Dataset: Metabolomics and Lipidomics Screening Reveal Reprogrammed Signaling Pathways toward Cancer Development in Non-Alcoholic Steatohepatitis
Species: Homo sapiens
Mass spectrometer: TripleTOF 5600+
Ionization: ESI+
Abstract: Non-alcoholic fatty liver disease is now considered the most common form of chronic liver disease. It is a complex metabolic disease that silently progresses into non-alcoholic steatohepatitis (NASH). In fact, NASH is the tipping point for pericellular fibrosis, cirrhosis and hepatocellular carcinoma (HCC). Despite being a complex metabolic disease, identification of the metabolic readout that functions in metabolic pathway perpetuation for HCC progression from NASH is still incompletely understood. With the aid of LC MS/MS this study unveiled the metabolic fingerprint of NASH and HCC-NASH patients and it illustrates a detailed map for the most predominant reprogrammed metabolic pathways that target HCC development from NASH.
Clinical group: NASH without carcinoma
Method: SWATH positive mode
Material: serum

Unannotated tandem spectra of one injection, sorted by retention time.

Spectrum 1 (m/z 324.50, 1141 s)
91.055=232, 93.071=122
121.102=146, 135.118=103
147.080=89, 240.271=291
269.229=93, 279.233=99
287.240=90, 304.302=131
305.250=1000, 306.255=347
313.241=106, 319.229=89

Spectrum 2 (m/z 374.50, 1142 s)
149.025=343, 163.077=578
164.078=125, 199.074=198
299.165=286, 349.295=99
351.198=244, 352.205=110
355.077=116, 359.195=106
361.217=1000, 362.221=201
363.217=179, 365.143=115

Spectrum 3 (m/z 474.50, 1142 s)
104.108=114, 184.076=180
227.199=151, 341.016=176
341.306=1000, 342.307=298
399.174=101, 429.086=165
445.121=176, 452.312=338
457.332=137, 458.331=99
464.310=220, 465.326=102

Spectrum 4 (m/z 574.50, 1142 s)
227.204=133, 341.303=237
503.254=251, 512.421=138
515.252=135, 554.341=137
558.346=229, 560.313=205
561.305=363, 562.328=1000
563.326=365, 564.437=184
565.325=135, 566.327=177

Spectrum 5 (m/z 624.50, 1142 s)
341.304=357, 355.068=630
356.073=178, 560.331=270
590.349=138, 604.439=125
607.363=145, 608.354=128
610.183=1000, 611.183=509
612.187=403, 613.181=135
613.327=117, 620.445=124

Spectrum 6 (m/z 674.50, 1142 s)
184.073=1000, 221.087=354
341.019=410, 355.069=364
429.084=720, 651.419=625
653.421=514, 654.449=502
658.343=432, 659.362=339
660.407=326, 664.460=593
665.393=465, 666.367=732

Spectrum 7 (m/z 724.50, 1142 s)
184.073=743, 185.076=47
682.451=63, 683.474=32
685.557=35, 701.563=35
703.575=1000, 704.575=499
705.581=165, 708.487=40
709.391=33

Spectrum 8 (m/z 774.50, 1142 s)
184.074=873, 756.555=359
757.555=165, 758.217=123
758.566=422, 759.573=155
760.590=1000, 761.593=535
762.601=144, 767.473=73
768.495=92, 768.579=194
769.591=109, 770.595=71

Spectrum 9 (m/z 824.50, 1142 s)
184.074=350, 804.555=84
805.553=84, 806.573=1000
807.485=96, 807.571=567
808.572=249, 810.595=430
811.479=72, 811.599=223
812.623=102, 820.528=125
821.521=86, 822.536=133

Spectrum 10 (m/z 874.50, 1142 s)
562.330=593, 602.498=486
640.465=505, 825.542=502
850.612=604, 851.561=748
854.571=531, 855.484=659
855.527=462, 856.562=680
861.480=461, 862.490=1000
870.580=585, 872.558=541

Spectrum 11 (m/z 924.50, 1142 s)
544.502=440, 690.379=573
696.366=1000, 766.297=420
805.333=535, 830.257=411
905.486=799, 908.277=773
911.561=512, 912.517=832
914.443=459, 918.503=514
919.451=805, 922.047=546

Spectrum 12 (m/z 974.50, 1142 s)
112.895=510, 676.403=469
741.512=468, 750.382=561
842.218=942, 900.186=538
902.179=617, 954.452=630
958.189=1000, 960.134=476
960.175=527, 962.145=475
967.621=529, 968.702=476

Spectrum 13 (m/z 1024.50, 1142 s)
534.336=456, 725.593=745
741.547=428, 742.549=356
976.125=740, 1002.094=1000
1004.081=662, 1005.455=580
1005.948=828, 1006.667=751
1008.586=747, 1009.615=830
1013.482=665, 1019.673=502

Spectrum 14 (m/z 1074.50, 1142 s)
558.242=371, 562.331=374
741.572=451, 1051.602=843
1054.630=478, 1056.303=359
1057.592=362, 1059.722=539
1060.681=540, 1065.004=360
1065.594=481, 1065.801=421
1071.487=1000, 1072.543=488

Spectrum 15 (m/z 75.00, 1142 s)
51.020=83, 53.000=118
53.037=33, 58.029=39
58.064=35, 59.048=1000
60.050=84, 60.079=46
61.033=131, 67.054=36
69.044=136, 72.081=63

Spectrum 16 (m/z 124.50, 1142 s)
58.065=777, 59.049=330
59.072=224, 65.037=202
72.082=79, 73.065=122
77.036=118, 91.053=83
93.057=84, 107.069=86
114.089=173, 118.086=1000
119.089=99, 121.029=145

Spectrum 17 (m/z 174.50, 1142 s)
73.063=132, 102.090=133
105.070=135, 117.067=158
131.077=155, 135.044=260
149.022=451, 157.089=129
158.153=1000, 161.093=135
162.115=168, 169.120=143
170.094=259, 171.143=125

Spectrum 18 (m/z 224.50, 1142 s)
91.053=194, 129.069=221
149.021=867, 155.068=184
159.065=397, 165.052=199
173.082=189, 177.055=311
205.158=1000, 207.172=244
217.105=313, 219.173=319
220.181=438, 222.111=257

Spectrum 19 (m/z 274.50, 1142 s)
57.071=47, 111.046=39
121.030=34, 129.055=91
149.025=1000, 150.029=83
185.119=80, 201.047=43
205.087=69, 256.301=92
259.193=46, 261.219=35
270.281=32

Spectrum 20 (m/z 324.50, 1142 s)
91.055=226, 93.070=132
119.087=94, 121.102=147
133.103=94, 147.082=95
177.164=87, 235.170=101
240.270=255, 279.232=137
287.239=87, 305.248=1000
306.252=404, 313.238=110

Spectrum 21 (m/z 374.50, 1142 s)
149.023=432, 163.075=792
199.071=180, 299.162=314
351.194=247, 352.219=124
355.068=122, 355.282=119
359.198=116, 361.214=1000
362.220=315, 363.211=148
365.140=255, 369.230=162

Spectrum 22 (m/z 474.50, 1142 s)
104.108=90, 184.074=158
227.199=90, 341.018=144
341.308=1000, 342.022=92
342.312=255, 429.088=83
441.332=70, 445.119=172
452.316=225, 453.317=75
457.324=96, 464.310=118

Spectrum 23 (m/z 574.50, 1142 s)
341.306=197, 503.251=191
550.627=174, 553.330=147
558.237=163, 558.354=219
560.301=202, 561.316=223
562.328=1000, 563.331=456
564.338=158, 564.443=158
565.333=250, 572.346=126

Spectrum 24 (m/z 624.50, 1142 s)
221.085=170, 281.051=161
341.306=400, 355.072=802
356.071=201, 357.072=225
560.338=298, 583.330=152
610.185=1000, 611.183=622
612.191=419, 613.185=217
616.182=177, 621.431=182

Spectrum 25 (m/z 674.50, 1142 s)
184.071=945, 227.198=283
341.015=467, 355.067=458
356.066=318, 429.088=1000
430.081=282, 533.062=270
558.232=254, 651.394=368
652.422=347, 663.440=241
664.457=505, 671.341=337

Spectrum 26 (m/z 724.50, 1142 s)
184.074=804, 185.075=55
383.200=38, 666.501=53
682.459=90, 683.467=40
701.563=50, 703.577=1000
704.579=498, 705.575=178
708.479=69, 709.404=39
716.514=42, 719.424=49

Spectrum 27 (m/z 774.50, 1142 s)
184.074=875, 752.505=96
756.558=299, 757.560=151
758.218=116, 758.572=274
759.576=155, 760.230=142
760.590=1000, 761.587=486
762.590=206, 767.471=94
768.584=162, 769.577=152

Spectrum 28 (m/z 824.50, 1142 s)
184.074=403, 786.470=72
804.552=116, 806.568=1000
807.570=546, 808.581=256
809.563=72, 810.598=397
811.605=219, 812.633=113
818.498=110, 818.635=61
820.526=114, 822.543=90

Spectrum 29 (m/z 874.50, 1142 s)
546.345=719, 558.232=680
562.324=1000, 662.444=641
850.567=585, 851.575=589
852.195=501, 852.526=953
855.510=985, 856.519=648
857.505=814, 858.518=813
861.495=732, 865.321=505

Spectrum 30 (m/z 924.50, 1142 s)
558.236=743, 562.326=537
694.364=770, 798.539=497
810.298=455, 824.277=544
826.271=565, 850.269=381
900.539=654, 904.777=393
907.475=375, 908.233=483
918.472=575, 922.009=1000
